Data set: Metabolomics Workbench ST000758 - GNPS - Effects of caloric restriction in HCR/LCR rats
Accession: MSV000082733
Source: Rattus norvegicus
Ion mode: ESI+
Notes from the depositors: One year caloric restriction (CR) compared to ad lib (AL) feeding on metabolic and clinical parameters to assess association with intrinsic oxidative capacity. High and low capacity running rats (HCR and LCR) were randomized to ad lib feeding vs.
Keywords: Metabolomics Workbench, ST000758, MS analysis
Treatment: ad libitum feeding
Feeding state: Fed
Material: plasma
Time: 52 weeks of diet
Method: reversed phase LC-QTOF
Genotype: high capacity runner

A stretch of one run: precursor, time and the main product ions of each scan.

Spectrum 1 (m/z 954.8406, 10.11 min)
[88.1148,2]
[102.1291,17]
[369.3529,2]
[601.5131,3]
[625.4962,1]
[629.5192,1]
[647.5019,1]
[650.5773,1]
[919.7934,1]
[937.6987,1]
[937.7433,3]
[937.7981,1]
[951.8406,1]
[954.8317,100]

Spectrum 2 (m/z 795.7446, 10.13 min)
[313.2742,2]
[493.4236,3]
[494.4260,5]
[495.4388,26]
[496.4411,46]
[521.4539,52]
[522.4575,100]
[523.4692,34]
[524.4727,71]
[536.4720,3]
[538.4885,3]
[549.4842,42]
[550.4882,95]
[551.4974,6]
[552.5046,16]
[577.5159,9]
[578.5184,29]
[606.5480,6]
[778.6954,4]

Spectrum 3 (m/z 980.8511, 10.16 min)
[102.1288,17]
[291.2332,1]
[369.3556,1]
[575.4979,4]
[577.5108,1]
[599.5123,1]
[623.4977,1]
[623.5184,1]
[647.5029,1]
[655.4927,2]
[846.7507,1]
[903.7386,1]
[945.8081,1]
[963.7216,17]
[963.8076,1]
[977.6609,1]
[977.7321,1]
[980.8510,100]

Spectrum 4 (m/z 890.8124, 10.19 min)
[59.0640,1]
[88.1139,21]
[369.3503,1]
[370.3513,1]
[575.4994,3]
[577.5150,4]
[579.5347,1]
[589.5115,1]
[603.5223,1]
[605.5479,1]
[764.6962,1]
[855.7465,1]
[873.7458,2]
[890.8066,100]

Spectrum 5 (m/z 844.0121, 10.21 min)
[184.0728,100]
[509.4543,28]

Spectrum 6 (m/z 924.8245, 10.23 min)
[287.2367,2]
[313.2563,8]
[314.2607,8]
[315.2619,3]
[337.2719,4]
[338.2747,4]
[339.2874,4]
[340.2908,3]
[369.3500,3]
[575.4978,29]
[576.5034,65]
[577.5054,56]
[579.5213,3]
[601.5134,12]
[602.5175,30]
[603.5231,34]
[604.5344,13]
[605.5359,14]
[623.4984,6]
[624.4995,14]
[625.5105,29]
[626.5175,41]
[627.5220,44]
[649.5129,13]
[650.5183,43]
[651.5216,56]
[889.7156,17]
[906.7497,3]
[907.7589,100]
[921.8166,6]

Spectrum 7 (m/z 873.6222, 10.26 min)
[239.2364,3]
[243.2104,1]
[245.2266,3]
[246.2292,2]
[261.2211,5]
[262.2239,3]
[263.2363,10]
[264.2399,5]
[313.2731,6]
[314.2760,3]
[319.2621,2]
[320.2658,1]
[337.2727,4]
[338.2757,3]
[339.2876,2]
[526.4653,2]
[544.4758,2]
[550.4864,2]
[573.4838,25]
[574.4868,41]
[575.4974,85]
[576.5005,100]
[577.5135,21]
[578.5165,33]
[598.5759,2]
[599.4980,72]
[600.5010,90]
[601.5169,12]
[602.5159,24]
[604.5333,2]
[744.6238,2]
[758.6407,2]
[838.7301,16]
[855.7374,4]
[856.7383,97]
[870.9577,10]

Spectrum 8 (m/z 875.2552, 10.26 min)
[245.2251,1]
[261.2195,1]
[262.2256,1]
[263.2350,3]
[264.2392,3]
[313.2736,2]
[314.2744,2]
[337.2730,1]
[338.2773,1]
[573.4832,4]
[574.4872,13]
[575.4976,38]
[576.5034,90]
[577.5071,100]
[578.5141,20]
[579.5202,10]
[599.5004,15]
[600.5040,56]
[601.5072,72]
[602.5131,13]
[603.5201,7]
[839.7291,5]
[857.7441,46]
[858.7462,9]
[871.9558,2]

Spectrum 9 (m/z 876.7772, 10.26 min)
[263.2356,1]
[264.2380,1]
[265.2450,1]
[575.4977,3]
[576.5013,9]
[577.5069,17]
[578.5094,19]
[579.5140,13]
[580.5241,2]
[581.5319,1]
[599.4967,1]
[600.5048,3]
[601.5060,9]
[602.5110,13]
[603.5151,9]
[604.5366,1]
[605.5261,1]
[841.7371,1]
[858.7466,1]
[859.7484,15]
[876.7770,100]

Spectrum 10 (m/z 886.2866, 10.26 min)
[287.2345,2]
[553.4996,2]
[563.5035,8]
[564.5042,16]
[565.5093,5]
[566.5193,3]
[567.5230,2]
[576.5032,3]
[577.5018,2]
[578.5082,2]
[580.8204,5]
[581.8326,49]
[582.8342,6]
[585.4821,3]
[586.4817,4]
[587.4992,6]
[588.5013,2]
[589.5142,9]
[599.5009,4]
[601.5156,6]
[602.5143,2]
[603.5415,2]
[612.5032,8]
[612.8572,2]
[613.5025,2]
[613.8862,27]
[614.8937,2]
[626.5140,4]
[627.5278,2]
[631.6289,2]
[867.8135,2]
[867.8491,2]
[868.7434,6]
[868.7762,2]
[869.7471,6]
[886.2914,100]

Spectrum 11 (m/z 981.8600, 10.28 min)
[88.1135,3]
[100.1136,2]
[102.1291,5]
[291.2321,1]
[369.3562,1]
[370.3537,1]
[431.3497,1]
[575.4983,1]
[599.5041,1]
[600.5121,1]
[601.4970,1]
[601.5245,1]
[602.5258,1]
[603.5145,1]
[613.4778,1]
[615.4957,1]
[656.4916,1]
[687.6275,1]
[699.5969,1]
[701.6011,1]
[725.5433,1]
[904.7266,1]
[964.7250,11]
[978.5884,1]
[978.7188,1]
[981.8545,100]

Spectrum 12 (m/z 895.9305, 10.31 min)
[88.1148,8]
[116.1441,3]
[293.2204,6]
[311.2377,7]
[313.2675,5]
[337.2715,3]
[367.2609,3]
[550.4902,6]
[551.5004,100]
[575.5042,13]
[577.5057,13]
[579.5326,4]
[591.8262,9]
[593.8444,7]
[594.8445,5]
[595.4448,4]
[597.4629,3]
[597.4867,6]
[598.4758,4]
[599.4886,6]
[609.8611,7]
[611.8686,7]
[613.5332,4]
[621.4996,3]
[622.4651,4]
[623.4987,38]
[808.5866,6]
[813.6814,5]
[830.6606,3]
[860.6877,6]
[877.7108,37]
[877.7551,12]
[878.7045,4]
[879.6860,3]
[879.7481,10]
[893.8723,5]

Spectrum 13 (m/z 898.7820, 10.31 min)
[163.1481,1]
[243.2099,1]
[245.2261,3]
[261.2207,5]
[263.2368,7]
[265.2520,3]
[289.2523,3]
[313.2728,3]
[317.2475,1]
[319.2624,2]
[337.2733,5]
[339.2887,6]
[525.4634,2]
[543.4717,1]
[549.4846,5]
[551.4946,3]
[552.5035,3]
[553.5062,3]
[573.4838,3]
[575.4998,37]
[577.5150,13]
[597.4838,12]
[597.5782,1]
[599.4980,85]
[601.5130,99]
[603.5288,37]
[615.5140,1]
[617.5085,2]
[625.5143,40]
[627.5308,5]
[769.6306,2]
[783.6531,1]
[863.7424,13]
[881.7509,87]
[895.8898,8]
[898.7758,100]

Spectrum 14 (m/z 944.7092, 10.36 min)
[88.1137,100]
[102.1281,21]
[575.5000,3]
[944.7067,98]

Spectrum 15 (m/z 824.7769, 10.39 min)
[239.2346,2]
[523.4698,13]
[524.4716,35]
[525.4733,32]
[549.4828,26]
[550.4872,82]
[551.4924,100]
[552.5001,30]
[553.5053,35]
[577.5148,10]
[578.5175,32]
[579.5211,41]
[807.7299,3]
[822.0890,2]

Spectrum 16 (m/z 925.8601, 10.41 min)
[201.1634,2]
[203.1787,2]
[215.1797,2]
[239.2370,2]
[265.2518,3]
[269.2258,2]
[287.2365,2]
[295.2416,3]
[296.2446,2]
[313.2572,14]
[314.2581,8]
[315.2669,3]
[337.2737,1]
[339.2886,6]
[340.2928,4]
[369.2777,2]
[370.2795,2]
[575.5001,16]
[576.5037,25]
[577.5154,53]
[578.5189,81]
[601.5142,2]
[602.5150,5]
[603.5312,15]
[604.5349,28]
[623.5020,2]
[624.5044,4]
[625.5146,31]
[626.5187,63]
[627.5280,10]
[628.5334,20]
[651.5314,39]
[652.5352,87]
[890.7584,9]
[908.7728,100]
[922.8156,8]

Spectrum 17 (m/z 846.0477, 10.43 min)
[184.0734,18]
[233.2236,7]
[247.1708,7]
[369.3490,67]
[408.1862,14]
[548.4661,16]
[549.4763,38]
[549.5242,5]
[561.5026,5]
[758.5476,13]
[758.5651,100]

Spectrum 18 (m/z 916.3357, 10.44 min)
[609.8666,1]
[609.9054,1]
[610.8710,15]
[611.8755,93]
[612.8823,89]
[613.8888,50]
[614.8914,7]
[913.3837,3]
[916.3320,100]

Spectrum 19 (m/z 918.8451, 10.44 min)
[88.1139,4]
[612.8828,12]
[613.8877,100]
[614.8936,32]
[615.8958,2]
[918.8414,10]

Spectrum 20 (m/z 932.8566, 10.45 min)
[74.0986,1]
[88.1133,5]
[102.1292,29]
[932.8566,100]

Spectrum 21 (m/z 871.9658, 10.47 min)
[369.3573,13]
[537.4738,30]
[537.4888,23]
[551.5060,84]
[574.4875,24]
[574.5189,47]
[575.5016,100]
[576.5334,24]
[578.5125,32]
[578.5499,32]
[589.4673,72]
[598.4843,24]
[599.4985,52]
[601.5164,48]
[784.5657,46]
[854.7326,29]

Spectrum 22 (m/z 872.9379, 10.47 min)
[135.1177,3]
[239.2373,2]
[261.2215,3]
[263.2339,5]
[287.2409,5]
[313.2767,8]
[337.2637,3]
[525.4634,4]
[551.5012,37]
[551.5319,7]
[573.4883,13]
[575.5006,100]
[577.5172,19]
[599.5016,76]
[599.5521,2]
[601.5151,14]
[602.5121,4]
[607.5593,3]
[618.6212,4]
[632.6332,5]
[855.7413,45]

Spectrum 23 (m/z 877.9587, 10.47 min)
[263.2375,2]
[264.2401,2]
[265.2496,2]
[266.2537,1]
[575.4993,12]
[576.5034,45]
[577.5079,89]
[578.5139,100]
[579.5225,76]
[580.5252,58]
[581.5344,1]
[582.5405,1]
[601.5150,8]
[602.5192,42]
[603.5232,84]
[604.5259,77]
[605.5386,4]
[606.5450,3]
[842.7520,3]
[860.7625,27]
[874.9721,5]

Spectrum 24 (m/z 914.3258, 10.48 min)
[577.5155,1]
[599.4965,1]
[601.5120,1]
[603.5281,1]
[608.8553,5]
[609.8645,47]
[610.8708,51]
[611.8770,41]
[612.8819,23]
[613.8890,10]
[614.8939,1]
[627.5323,1]
[895.8697,1]
[911.3841,1]
[914.3211,100]

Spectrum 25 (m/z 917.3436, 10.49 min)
[610.9041,3]
[611.8759,21]
[612.8810,100]
[613.8878,77]
[614.8926,14]
[615.8943,1]
[914.3927,4]
[917.3373,90]

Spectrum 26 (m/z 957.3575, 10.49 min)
[59.0640,5]
[74.0979,1]
[88.1127,1]
[100.1136,1]
[601.5196,1]
[602.5359,1]
[603.5247,1]
[605.5399,1]
[623.4908,1]
[631.5657,1]
[631.6030,1]
[635.6156,1]
[939.8230,1]
[940.7469,3]
[957.3602,100]

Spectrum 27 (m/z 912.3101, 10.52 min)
[565.5145,1]
[577.5175,1]
[591.5297,3]
[606.8459,2]
[607.8496,18]
[608.8556,22]
[609.8621,19]
[610.8676,14]
[611.8760,9]
[612.8805,6]
[613.5134,1]
[613.8835,3]
[625.5095,1]
[639.5353,1]
[894.8588,1]
[895.7676,2]
[905.7442,1]
[912.3089,100]

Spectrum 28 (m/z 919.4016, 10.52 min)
[612.8846,5]
[613.8891,60]
[614.8929,100]
[615.8952,8]
[916.3911,1]

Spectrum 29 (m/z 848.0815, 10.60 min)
[69.0744,8]
[147.1183,8]
[184.0731,4]
[370.3549,30]
[549.4662,15]
[549.4883,11]
[549.5134,67]
[550.5132,59]
[550.5344,22]
[551.4993,100]
[574.5019,53]
[575.4958,30]
[575.5155,23]
[576.5035,53]
[577.5189,15]
[760.5676,35]
[829.7262,27]
[829.7535,9]
[830.6746,18]
[830.7763,45]

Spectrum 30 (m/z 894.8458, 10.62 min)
[88.1136,19]
[369.3470,1]
[370.3535,1]
[552.5020,1]
[556.4489,1]
[576.3776,1]
[577.5237,2]
[578.5152,2]
[594.5354,1]
[829.6767,1]
[834.7799,1]
[847.6819,1]
[859.7169,2]
[859.7586,1]
[877.6891,1]
[877.7863,1]
[891.9607,1]
[894.8407,100]

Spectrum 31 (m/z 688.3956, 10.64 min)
[303.2361,4]
[369.3537,100]
[370.3621,40]

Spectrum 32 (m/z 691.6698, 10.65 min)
[135.1172,2]
[147.1173,4]
[148.1209,1]
[149.1328,2]
[161.1330,4]
[162.1358,2]
[175.1482,2]
[189.1634,1]
[203.1792,2]
[215.1789,2]
[219.2107,1]
[229.1943,1]
[233.2258,2]
[234.2296,1]
[243.2108,3]
[244.2141,2]
[247.2418,1]
[257.2266,2]
[258.2297,1]
[259.2422,2]
[260.2446,1]
[273.2573,1]
[287.2732,2]
[288.2766,1]
[369.1762,1]
[369.3507,84]
[370.3545,100]
[674.5928,4]

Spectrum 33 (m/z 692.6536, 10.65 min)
[135.1171,2]
[147.1168,2]
[148.1197,2]
[149.1315,1]
[161.1333,3]
[162.1358,2]
[175.1478,1]
[203.1783,1]
[233.2252,1]
[243.2091,1]
[244.2138,2]
[257.2254,1]
[259.2408,1]
[260.2456,1]
[288.2759,1]
[369.3509,44]
[370.3543,100]
[371.3578,62]
[675.5936,3]

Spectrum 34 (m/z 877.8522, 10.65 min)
[239.2368,2]
[240.2407,1]
[247.2422,1]
[263.2363,2]
[265.2524,5]
[266.2560,3]
[313.2734,2]
[314.2760,1]
[339.2889,2]
[340.2933,1]
[550.4879,1]
[551.4985,1]
[552.5042,2]
[575.5007,29]
[576.5038,44]
[577.5142,77]
[578.5176,100]
[579.5309,28]
[580.5338,41]
[602.5952,2]
[603.5303,63]
[604.5341,88]
[605.5503,3]
[606.5479,6]
[842.7632,2]
[860.7739,16]
[874.9772,7]

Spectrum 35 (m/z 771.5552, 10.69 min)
[147.1143,1]
[149.1314,1]
[161.1321,1]
[189.1766,1]
[215.1823,1]
[229.1964,1]
[233.2216,1]
[243.2091,1]
[247.2395,1]
[287.2715,1]
[343.1926,40]
[361.1994,1]
[361.2214,1]
[368.1760,1]
[369.3499,13]
[370.3585,1]
[403.2199,1]
[706.4435,1]
[711.4688,1]
[736.5085,1]
[736.7499,1]
[754.5119,1]
[754.7678,1]
[771.5540,100]

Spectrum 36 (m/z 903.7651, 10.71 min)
[263.2362,3]
[264.2400,1]
[265.2522,2]
[266.2554,1]
[339.2885,2]
[340.2916,1]
[341.3042,1]
[574.4875,1]
[575.5005,11]
[576.5038,18]
[577.5154,7]
[578.5193,12]
[579.5309,1]
[580.5349,2]
[601.5161,44]
[602.5197,74]
[603.5316,65]
[604.5342,100]
[605.5478,43]
[606.5503,73]
[607.5635,1]
[608.5650,2]
[629.5470,14]
[630.5510,30]
[632.5651,2]
[868.7769,4]
[886.7883,27]
[900.9054,6]

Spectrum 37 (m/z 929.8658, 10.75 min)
[576.4998,3]
[577.5168,9]
[578.5186,14]
[579.5318,5]
[580.5365,8]
[599.5003,18]
[600.5042,33]
[601.5151,30]
[602.5182,59]
[603.5328,9]
[604.5362,17]
[605.5486,10]
[606.5504,19]
[627.5318,13]
[628.5357,31]
[629.5457,41]
[630.5512,89]
[631.5607,55]
[632.5675,100]
[633.5773,7]
[634.5834,13]
[655.5616,11]
[656.5649,27]
[894.7914,8]
[912.8015,74]
[926.8242,3]

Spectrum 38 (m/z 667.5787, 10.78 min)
[135.1171,2]
[147.1169,2]
[149.1324,1]
[161.1326,3]
[162.1363,1]
[175.1477,2]
[189.1636,1]
[203.1792,1]
[215.1799,1]
[233.2270,1]
[243.2103,2]
[244.2142,1]
[257.2269,1]
[259.2418,1]
[287.2729,1]
[288.2769,1]
[369.1732,1]
[369.3510,74]
[370.3545,100]
[650.5905,1]

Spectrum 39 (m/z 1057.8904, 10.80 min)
[113.1339,1]
[149.0239,13]
[150.0261,2]
[167.0338,4]
[261.1479,4]
[279.1595,7]
[280.1627,2]
[369.3487,6]
[370.3532,2]
[391.2833,100]
[392.2867,53]
[408.3082,4]
[409.3082,1]
[666.6096,1]
[667.6195,4]
[879.8197,1]
[997.7346,1]
[997.7791,1]
[1022.8801,2]
[1040.9158,1]
[1041.0328,1]
[1057.8934,51]

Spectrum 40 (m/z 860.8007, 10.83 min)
[537.5236,1]
[559.5028,9]
[561.5208,39]
[563.5366,74]
[565.5532,13]
[573.4896,1]
[575.5004,5]
[575.5378,1]
[587.5356,17]
[589.5571,4]
[601.5141,12]
[603.5293,4]
[800.5967,1]
[843.7726,19]
[860.7941,100]
